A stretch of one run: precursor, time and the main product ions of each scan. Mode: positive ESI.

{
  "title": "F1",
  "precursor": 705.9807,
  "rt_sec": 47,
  "data": [[705.9819, 999], [602.0311, 580], [579.9972, 409], [582.0272, 276], [622.0302, 256], [518.0036, 245], [562.0242, 212], [393.9610, 199], [474.0052, 192], [601.9579, 181], [685.9747, 153], [290.9313, 135], [580.9824, 135], [237.1393, 130], [323.2275, 128], [330.9498, 128], [335.9485, 128], [448.0052, 125], [675.7786, 125], [456.0063, 107], [329.0693, 105], [537.9481, 105]]
}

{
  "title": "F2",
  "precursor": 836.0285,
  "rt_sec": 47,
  "data": [[807.9934, 999], [836.0392, 694], [675.9845, 424], [808.9955, 205], [304.8747, 165], [248.9201, 146], [563.9941, 141], [287.9764, 135], [565.9609, 131], [655.9864, 131], [381.9544, 126], [447.9665, 118], [227.9294, 115], [474.9581, 111], [320.9330, 109], [677.0030, 107], [497.8669, 104], [299.9288, 102], [495.2622, 100], [319.9377, 94], [602.0278, 94], [431.9763, 91]]
}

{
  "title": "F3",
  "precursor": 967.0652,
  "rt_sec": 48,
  "data": [[922.0093, 999], [545.9688, 130], [923.0511, 102], [922.9999, 93], [677.9907, 80], [241.1411, 79], [321.9390, 68], [685.6085, 66], [302.0152, 65], [259.9286, 58], [622.0318, 57], [655.9846, 55], [650.8830, 51], [679.9792, 51], [565.9592, 48], [234.0702, 46], [655.5987, 46], [849.6265, 46], [227.9194, 43], [867.9396, 43], [411.9365, 42], [592.9619, 41]]
}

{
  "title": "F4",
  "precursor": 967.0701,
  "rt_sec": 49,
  "data": [[922.0101, 999], [923.0091, 385], [248.9167, 145], [639.6033, 127], [790.0497, 124], [82.9410, 106], [250.9189, 95], [545.9700, 94], [544.9564, 92], [239.0865, 90], [460.9924, 86], [645.0375, 86], [432.9413, 79], [901.9827, 76], [620.0919, 74], [924.0195, 74], [915.6788, 72], [739.9514, 71], [713.9326, 69], [826.3555, 69], [256.9753, 67], [339.9247, 67]]
}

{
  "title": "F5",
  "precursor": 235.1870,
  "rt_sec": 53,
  "data": [[86.0974, 999], [87.0983, 309], [151.0174, 132], [219.1345, 121], [101.0614, 107], [149.1108, 85], [178.0201, 85], [217.1033, 83], [199.0940, 74], [179.0693, 72], [163.8260, 61]]
}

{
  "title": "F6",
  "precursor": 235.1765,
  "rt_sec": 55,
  "data": [[86.0961, 999], [155.0750, 150], [87.1007, 127], [95.0515, 123], [217.1115, 121], [81.0668, 99], [216.1379, 97], [209.1710, 92], [191.0751, 88], [106.9557, 86], [217.1572, 71], [188.1510, 66]]
}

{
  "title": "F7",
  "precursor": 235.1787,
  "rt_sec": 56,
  "data": [[235.1824, 999], [86.0961, 276], [217.1073, 33], [117.0905, 26], [195.0126, 20], [194.0451, 19], [152.0467, 19], [194.1504, 18], [127.0796, 15], [150.0492, 15], [218.1130, 15], [112.9885, 14], [177.0110, 10], [192.1187, 8], [229.0359, 8], [145.0331, 7], [219.1324, 6]]
}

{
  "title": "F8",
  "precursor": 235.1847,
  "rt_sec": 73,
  "data": [[235.1819, 999], [86.0963, 105], [87.0993, 38], [115.0756, 16], [213.0280, 16], [219.1297, 16], [207.0917, 14], [199.0917, 13], [117.1296, 13], [105.0303, 12], [217.1112, 11], [218.0709, 7]]
}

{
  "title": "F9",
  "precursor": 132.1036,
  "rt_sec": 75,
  "data": [[132.1020, 999], [86.0954, 372], [113.0629, 159]]
}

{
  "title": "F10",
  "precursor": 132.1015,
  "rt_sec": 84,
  "data": [[132.1014, 999], [86.0937, 198]]
}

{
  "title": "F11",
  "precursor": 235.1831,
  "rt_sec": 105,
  "data": [[235.1817, 999], [86.0948, 126], [212.9565, 35], [169.0384, 26], [178.0102, 26], [94.0788, 26], [219.1107, 23], [117.0900, 23], [217.0833, 17], [174.1144, 16], [118.0800, 15], [219.0757, 12], [218.9398, 6]]
}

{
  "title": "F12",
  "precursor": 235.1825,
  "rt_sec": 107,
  "data": [[235.1811, 999], [86.0952, 132], [87.1032, 24], [181.1195, 18], [217.1083, 15], [133.0826, 12], [211.9313, 11]]
}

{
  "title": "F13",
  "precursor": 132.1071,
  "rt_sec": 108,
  "data": [[86.0952, 999], [87.1012, 251], [103.0364, 186]]
}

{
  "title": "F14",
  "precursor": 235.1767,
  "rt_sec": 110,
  "data": [[235.1807, 999], [86.0962, 136], [161.1143, 27], [191.1148, 21], [109.0991, 17], [151.0767, 15], [133.0846, 15], [192.9536, 14], [194.0542, 13]]
}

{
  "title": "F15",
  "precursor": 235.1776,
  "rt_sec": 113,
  "data": [[86.0969, 999], [159.1030, 189], [120.0517, 156], [165.0594, 123], [155.1062, 104], [87.0941, 93], [192.0399, 93], [199.0125, 91]]
}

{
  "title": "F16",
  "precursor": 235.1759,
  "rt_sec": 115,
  "data": [[86.0958, 999], [173.0897, 147], [218.1071, 121], [219.1346, 117], [190.1584, 115], [192.9414, 106], [174.0823, 90], [125.0354, 88], [87.1022, 82], [163.0260, 70]]
}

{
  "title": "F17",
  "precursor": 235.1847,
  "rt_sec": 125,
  "data": [[86.0971, 999], [170.9672, 101], [125.0325, 93], [190.1594, 75], [195.1303, 59], [217.1925, 50]]
}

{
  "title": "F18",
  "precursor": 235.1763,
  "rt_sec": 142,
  "data": [[86.0961, 999], [212.9653, 165], [87.0974, 131], [172.1458, 108], [155.9854, 86]]
}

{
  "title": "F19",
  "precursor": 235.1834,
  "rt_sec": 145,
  "data": [[235.1819, 999], [86.0967, 139], [217.1134, 26], [117.0924, 21], [228.9641, 19], [207.0507, 18], [198.1426, 16], [87.0985, 14], [190.1588, 13], [131.0461, 11], [173.0774, 6]]
}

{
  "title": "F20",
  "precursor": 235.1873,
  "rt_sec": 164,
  "data": [[86.0958, 999], [217.1051, 144], [199.1073, 99], [217.1463, 96], [210.9315, 73], [207.1271, 70], [218.1103, 52]]
}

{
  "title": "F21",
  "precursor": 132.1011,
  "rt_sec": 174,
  "data": [[132.1037, 999], [86.0960, 197]]
}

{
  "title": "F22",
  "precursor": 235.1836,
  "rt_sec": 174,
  "data": [[235.1811, 999], [86.0982, 145], [87.1001, 57], [100.9914, 39], [128.1104, 31], [211.9877, 31], [173.0776, 21], [224.9908, 20], [219.1172, 6]]
}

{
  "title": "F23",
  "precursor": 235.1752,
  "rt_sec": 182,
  "data": [[86.0961, 999], [217.1056, 125], [114.0543, 96], [190.1631, 88]]
}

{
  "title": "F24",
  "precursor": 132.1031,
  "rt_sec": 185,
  "data": [[132.1022, 999], [86.0974, 258], [105.0968, 42]]
}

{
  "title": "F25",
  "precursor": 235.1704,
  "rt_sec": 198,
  "data": [[86.0959, 999], [217.1082, 366], [107.0275, 226], [87.1038, 205], [158.9949, 174], [217.1547, 127], [117.0904, 124]]
}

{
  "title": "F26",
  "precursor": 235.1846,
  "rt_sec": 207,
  "data": [[235.1810, 999], [86.0959, 224], [152.0313, 34], [201.1182, 31], [218.1085, 23], [127.1099, 22], [148.1149, 16], [159.0653, 15]]
}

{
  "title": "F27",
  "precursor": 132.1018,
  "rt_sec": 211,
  "data": [[132.1016, 999], [86.0926, 280]]
}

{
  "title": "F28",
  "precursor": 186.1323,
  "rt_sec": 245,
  "data": [[186.1299, 999], [163.1137, 687], [127.1017, 269], [127.0687, 139], [182.1231, 137], [145.1067, 119], [180.0264, 108], [164.1044, 101]]
}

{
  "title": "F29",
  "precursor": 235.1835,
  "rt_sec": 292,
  "data": [[235.1805, 999], [86.0962, 196], [217.1142, 27], [219.2217, 26], [125.0336, 19], [87.0968, 18], [217.1587, 18], [210.9542, 17], [101.0590, 11]]
}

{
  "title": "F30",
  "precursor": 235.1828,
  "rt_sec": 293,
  "data": [[235.1826, 999], [86.0967, 124], [164.9156, 8], [193.1183, 7]]
}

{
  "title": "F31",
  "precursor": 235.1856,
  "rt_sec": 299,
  "data": [[86.0967, 999], [188.9701, 153], [221.0822, 133], [125.0365, 115], [207.0553, 108], [217.1096, 90]]
}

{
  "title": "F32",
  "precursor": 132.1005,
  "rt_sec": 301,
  "data": [[132.1023, 999], [86.0952, 536], [100.5977, 42]]
}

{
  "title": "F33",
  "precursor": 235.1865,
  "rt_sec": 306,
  "data": [[86.0969, 999], [233.1717, 203], [82.0727, 186], [193.1158, 164], [216.0796, 140], [87.0967, 130], [87.0672, 125], [215.0522, 68]]
}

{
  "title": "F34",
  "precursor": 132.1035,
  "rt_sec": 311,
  "data": [[132.1002, 999], [86.0978, 105], [87.0980, 72]]
}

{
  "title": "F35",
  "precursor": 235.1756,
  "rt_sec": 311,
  "data": [[86.0955, 999], [211.9261, 65], [149.1209, 58], [196.8435, 34]]
}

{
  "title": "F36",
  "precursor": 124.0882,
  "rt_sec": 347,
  "data": [[124.0867, 999], [75.3081, 56], [103.3287, 53], [116.4298, 53]]
}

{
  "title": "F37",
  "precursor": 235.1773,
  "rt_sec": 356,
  "data": [[235.1809, 999], [86.0930, 183], [179.1093, 53], [207.0556, 35], [191.9349, 29], [210.8773, 21]]
}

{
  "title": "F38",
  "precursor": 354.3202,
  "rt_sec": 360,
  "data": [[331.3025, 999], [354.3177, 891], [332.3069, 226], [313.2937, 163], [314.2946, 109], [227.1254, 97], [117.0700, 86], [111.0473, 85], [333.2990, 79], [175.1202, 72], [171.0730, 68], [147.1196, 61], [331.8358, 59], [279.1280, 54], [161.1352, 53], [249.2562, 52], [339.3654, 51], [334.2927, 48], [131.0955, 47], [277.2265, 47], [257.1045, 45], [349.3062, 45]]
}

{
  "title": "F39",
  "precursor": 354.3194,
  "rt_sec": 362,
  "data": [[331.3062, 999], [313.2954, 413], [332.3016, 156], [135.1193, 144], [350.3184, 127], [113.0753, 96], [115.0601, 85], [132.0947, 80], [125.1342, 77], [329.2922, 75], [160.1217, 71], [261.2151, 69], [99.0618, 67], [251.1242, 64], [351.3206, 57], [269.1432, 56], [173.1319, 49], [349.3110, 37], [148.8423, 35], [131.0930, 28], [296.6794, 27], [334.3246, 24]]
}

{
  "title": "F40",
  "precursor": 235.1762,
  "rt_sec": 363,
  "data": [[86.0954, 999], [163.0747, 145], [224.1385, 45]]
}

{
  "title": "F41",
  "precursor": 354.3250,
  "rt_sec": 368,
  "data": [[331.3049, 999], [332.3087, 314], [313.2889, 258], [333.3197, 133], [145.1035, 112], [117.0747, 111], [314.2994, 105], [230.1414, 89], [131.0883, 87], [349.3160, 70], [147.0886, 65], [95.0173, 62], [153.1704, 62], [251.1552, 59], [135.0765, 49], [335.2922, 48], [211.0391, 44], [183.1574, 40], [285.2506, 40], [153.1061, 38], [215.0260, 38], [315.2900, 38]]
}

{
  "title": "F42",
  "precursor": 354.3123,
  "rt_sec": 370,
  "data": [[331.3032, 999], [332.3081, 377], [313.2996, 188], [95.0148, 130], [349.3077, 98], [295.2838, 76], [99.0606, 70], [93.0358, 63], [314.3043, 61], [131.0920, 58], [113.0814, 46], [117.0756, 46], [135.0878, 45], [150.1070, 41], [81.0166, 39], [97.0988, 37], [136.0866, 36], [153.1127, 34], [163.1247, 31], [307.1349, 31], [350.3221, 31], [139.1435, 30]]
}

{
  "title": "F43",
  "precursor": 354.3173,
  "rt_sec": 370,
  "data": [[354.3203, 999], [331.3057, 996], [313.2919, 275], [332.3040, 239], [349.3090, 124], [117.0702, 68], [350.3168, 67], [333.3086, 66], [144.0926, 56], [123.1072, 48], [147.0878, 48], [211.0419, 43], [77.0055, 40], [82.9435, 40], [125.1324, 40], [95.0183, 39], [109.1002, 39], [121.0714, 38], [197.1233, 37], [163.1103, 36], [115.0510, 35], [239.1317, 35]]
}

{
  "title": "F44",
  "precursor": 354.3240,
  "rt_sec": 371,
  "data": [[331.3028, 999], [354.3196, 641], [313.2917, 248], [332.3041, 234], [131.0871, 114], [349.3108, 96], [333.3023, 67], [149.1044, 38], [303.2751, 38], [96.0863, 37], [141.1148, 37], [189.1252, 34], [111.1182, 30], [123.1191, 29], [77.0043, 28], [75.0185, 28], [286.2617, 28], [145.1035, 27], [277.0368, 27], [127.1138, 26], [309.1985, 26], [113.0252, 26]]
}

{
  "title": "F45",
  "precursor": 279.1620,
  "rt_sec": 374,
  "data": [[149.0225, 999], [205.0892, 229], [167.0347, 193], [151.1514, 148], [176.9680, 146], [212.9956, 130], [233.1017, 130], [261.1804, 126], [111.1131, 118], [277.2246, 97], [150.0281, 95], [151.0265, 89], [130.0211, 81], [279.1644, 75], [223.1293, 49], [244.0317, 47], [169.0053, 41]]
}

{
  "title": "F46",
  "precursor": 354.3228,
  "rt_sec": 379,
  "data": [[331.3022, 999], [354.3200, 884], [313.2947, 500], [332.3047, 217], [117.0717, 136], [314.2958, 108], [147.0823, 80], [135.0832, 75], [121.0689, 68], [333.3055, 55], [143.0911, 54], [93.0386, 51], [149.0942, 47], [99.0632, 44], [126.0802, 44], [251.2932, 43], [295.2823, 43], [77.0080, 42], [163.1138, 40], [303.2822, 37], [329.3160, 37], [95.0160, 36]]
}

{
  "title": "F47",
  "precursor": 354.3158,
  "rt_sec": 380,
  "data": [[331.3041, 999], [354.3185, 761], [332.3044, 339], [313.2979, 117], [349.3139, 90], [333.3054, 82], [99.0638, 70], [314.2912, 48], [117.0764, 36], [131.0928, 32], [107.0501, 31], [230.1474, 30], [109.1038, 29], [123.1213, 28], [252.2121, 28], [115.0544, 27], [95.0126, 27], [251.2711, 27], [296.2999, 27], [329.2887, 26], [134.9880, 25], [163.1217, 24]]
}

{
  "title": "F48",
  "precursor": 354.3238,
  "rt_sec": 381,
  "data": [[331.3038, 999], [117.0718, 194], [332.3058, 190], [313.2967, 189], [147.0841, 126], [349.3057, 100], [333.3011, 90], [314.2944, 82], [103.0596, 82], [350.3207, 79], [107.0529, 49], [101.0464, 46], [207.1765, 46], [114.0662, 44], [159.1249, 42], [93.0380, 40], [275.2450, 37], [121.0739, 34], [182.0854, 34], [222.0488, 33], [118.0806, 32], [295.2549, 31]]
}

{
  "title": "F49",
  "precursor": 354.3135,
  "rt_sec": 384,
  "data": [[331.3031, 999], [313.2913, 363], [332.3065, 253], [314.2939, 74], [115.0582, 63], [295.2906, 58], [349.3115, 57], [113.0760, 54], [129.0699, 53], [315.2876, 52], [97.1043, 51], [179.1072, 45], [293.2562, 45], [147.0806, 44], [324.3233, 42], [103.0578, 39], [265.2526, 39], [145.1113, 35], [149.1008, 35], [124.0883, 34], [139.1443, 34], [153.0936, 34]]
}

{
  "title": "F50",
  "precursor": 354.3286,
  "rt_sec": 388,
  "data": [[331.3037, 999], [313.2957, 230], [332.3083, 184], [99.0616, 93], [349.3090, 78], [117.0723, 69], [147.0826, 65], [333.3004, 56], [131.0850, 46], [95.0169, 39], [303.2729, 33], [167.1202, 32], [197.1670, 31], [314.2944, 30], [311.2744, 28], [119.0950, 26], [251.2712, 26], [307.9200, 26], [351.3223, 26], [121.0683, 24], [97.0485, 24], [108.0512, 24]]
}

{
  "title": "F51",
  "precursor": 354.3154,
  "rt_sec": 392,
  "data": [[354.3199, 999], [331.3030, 965], [332.3065, 312], [313.2975, 247], [131.0872, 91], [349.3159, 71], [99.0613, 63], [295.2804, 60], [118.0746, 43], [113.0759, 36], [314.2977, 35], [351.3227, 34], [333.3145, 34], [350.3123, 34], [349.2751, 31], [123.0414, 31], [211.0482, 30], [334.3056, 30], [231.2183, 29], [176.0755, 28], [301.2578, 28], [135.0839, 27]]
}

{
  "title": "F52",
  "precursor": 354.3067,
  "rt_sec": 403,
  "data": [[331.3033, 999], [332.3070, 309], [313.2943, 201], [117.0729, 112], [99.0622, 87], [333.3041, 69], [349.3157, 60], [350.3188, 57], [131.0908, 45], [113.0768, 41], [100.0641, 40], [107.0549, 36], [115.0594, 36], [251.2728, 33], [128.0945, 33], [111.1165, 31], [113.0284, 31], [314.2966, 30], [245.2296, 26], [99.1138, 24], [89.0414, 23], [105.0343, 22]]
}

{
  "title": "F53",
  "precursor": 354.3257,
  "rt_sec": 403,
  "data": [[331.3042, 999], [332.3086, 226], [313.2921, 108], [117.0722, 86], [349.3148, 84], [314.2955, 56], [99.0618, 52], [95.0138, 33], [333.3009, 32], [131.0890, 30], [334.3176, 27], [147.0853, 27], [315.2921, 27], [311.2782, 23], [153.1691, 21], [253.2915, 21], [115.0781, 20]]
}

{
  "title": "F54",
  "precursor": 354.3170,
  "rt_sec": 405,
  "data": [[354.3219, 999], [331.3033, 942], [332.3036, 248], [313.2910, 244], [349.3101, 81], [99.0606, 74], [314.2988, 61], [117.0744, 54], [350.3132, 53], [95.0144, 50], [147.0901, 43], [77.0029, 33], [131.0908, 28], [338.3407, 27], [315.2966, 27], [333.3020, 25], [339.2926, 23], [111.0460, 22], [97.1015, 22], [283.2645, 21], [321.3242, 20], [246.2357, 20]]
}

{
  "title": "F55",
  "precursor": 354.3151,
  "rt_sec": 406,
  "data": [[354.3186, 999], [331.3045, 816], [332.3065, 304], [313.2885, 230], [349.3128, 97], [314.2970, 59], [99.0634, 58], [147.0871, 54], [131.0867, 52], [95.0169, 42], [333.3091, 34], [338.3433, 31], [121.0670, 28], [117.0713, 24], [113.0775, 22], [253.2940, 21], [77.0063, 20], [110.9926, 20], [115.0606, 20], [295.2857, 20], [329.2968, 20], [97.1013, 19]]
}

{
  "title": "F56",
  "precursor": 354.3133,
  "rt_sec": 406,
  "data": [[331.3031, 999], [332.3036, 284], [313.2928, 272], [349.3179, 99], [131.0873, 66], [338.3424, 59], [95.0181, 57], [333.3002, 51], [147.0853, 50], [99.0623, 49], [350.3159, 42], [77.0055, 34], [117.0754, 31], [314.2946, 29], [111.0613, 26], [113.0787, 24], [107.0549, 21]]
}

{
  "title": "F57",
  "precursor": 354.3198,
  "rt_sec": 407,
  "data": [[331.3032, 999], [354.3206, 802], [313.2916, 187], [332.3084, 158], [77.0059, 60], [147.0812, 56], [117.0729, 41], [349.3127, 40], [101.0431, 30], [97.1034, 27], [85.0462, 26], [99.0654, 25], [295.2807, 23], [314.3030, 23], [333.3200, 22], [247.2116, 22]]
}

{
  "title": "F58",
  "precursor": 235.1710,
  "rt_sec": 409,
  "data": [[86.0954, 999], [190.1610, 269], [85.0963, 171], [179.0580, 167]]
}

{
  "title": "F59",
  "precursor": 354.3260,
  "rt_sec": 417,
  "data": [[331.3026, 999], [332.3063, 257], [313.2928, 152], [95.0145, 66], [121.0696, 53], [314.3002, 51], [349.3093, 50], [131.0905, 39], [117.0736, 34], [333.3012, 33], [113.0750, 32], [350.3261, 31], [111.1179, 30], [147.0884, 30], [127.0951, 28], [96.0143, 26], [145.1019, 26], [111.0631, 25], [99.0613, 23], [97.0993, 21], [143.0889, 21], [115.0581, 21]]
}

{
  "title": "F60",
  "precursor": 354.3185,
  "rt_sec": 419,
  "data": [[331.3044, 999], [354.3198, 818], [332.3091, 225], [313.2933, 163], [349.3121, 83], [314.2967, 80], [147.0841, 58], [117.0707, 44], [113.0785, 40], [131.0899, 32], [333.3021, 31], [145.1049, 24], [103.0583, 23], [77.0059, 21], [350.3198, 21], [118.0788, 20]]
}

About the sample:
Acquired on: maXis
Study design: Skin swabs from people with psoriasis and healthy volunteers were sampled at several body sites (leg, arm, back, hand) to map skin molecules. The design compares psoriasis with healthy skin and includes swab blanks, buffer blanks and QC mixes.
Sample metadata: run type: blank
Project: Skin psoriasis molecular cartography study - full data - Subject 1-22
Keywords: Skin, Psoriasis
Repository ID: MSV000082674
